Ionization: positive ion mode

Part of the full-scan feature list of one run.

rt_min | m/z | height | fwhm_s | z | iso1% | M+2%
9.84 | 184.980 | 1.6e1 | 2 | - | - | -
9.85 | 183.078 | 7.2e1 | 11 | - | - | -
9.85 | 130.013 | 1.7e1 | 6 | - | - | -
9.87 | 182.972 | 1.9e1 | 5 | - | - | -
9.87 | 143.958 | 1.4e1 | 3 | - | - | -
9.88 | 100.514 | 2.0e1 | 6 | - | - | -
9.88 | 111.521 | 1.6e1 | 6 | - | - | -
9.89 | 111.526 | 1.5e1 | 8 | - | - | -
9.89 | 110.022 | 3.0e1 | 8 | - | - | -
9.94 | 112.958 | 1.3e1 | 6 | - | - | -
9.95 | 139.990 | 2.4e1 | 9 | - | - | -
9.95 | 102.017 | 1.4e1 | 5 | - | - | -
10.00 | 186.955 | 3.5e1 | 12 | - | - | -
10.00 | 437.169 | 3.0e1 | 4 | - | - | -
10.00 | 110.019 | 2.7e1 | 3 | - | - | -
10.05 | 446.224 | 4.8e1 | 6 | - | - | -
10.05 | 416.191 | 3.0e1 | 6 | - | - | -
10.05 | 143.958 | 1.8e1 | 7 | - | - | -
10.05 | 415.183 | 7.6e1 | 6 | - | - | -
10.06 | 437.164 | 3.5e1 | 4 | - | - | -
10.06 | 461.244 | 2.7e1 | 6 | - | - | -
10.11 | 130.970 | 3.5e1 | 6 | - | - | -
10.11 | 184.979 | 1.4e1 | 3 | - | - | -
10.12 | 113.968 | 5.4e1 | 39 | - | - | -
10.12 | 128.954 | 3.9e1 | 19 | - | - | -
10.12 | 141.962 | 3.9e1 | 10 | - | - | -
10.12 | 461.240 | 1.9e1 | 7 | - | - | -
10.15 | 112.019 | 5.3e1 | 54 | - | - | -
10.15 | 113.019 | 1.3e1 | 13 | - | - | -
10.15 | 102.014 | 1.3e1 | 3 | - | - | -
10.16 | 111.523 | 2.2e1 | 17 | - | - | -
10.16 | 169.978 | 1.4e1 | 10 | - | - | -
10.17 | 460.237 | 4.7e1 | 4 | - | - | -
10.18 | 140.993 | 1.4e1 | 6 | - | - | -
10.21 | 361.301 | 2.0e1 | 3 | - | - | -
10.22 | 318.279 | 1.7e1 | 4 | - | - | -
10.22 | 382.245 | 1.9e1 | 3 | - | - | -
10.22 | 318.290 | 1.8e1 | 5 | - | - | -
10.22 | 332.257 | 1.3e1 | 6 | - | - | -
10.23 | 277.206 | 1.3e1 | 8 | - | - | -
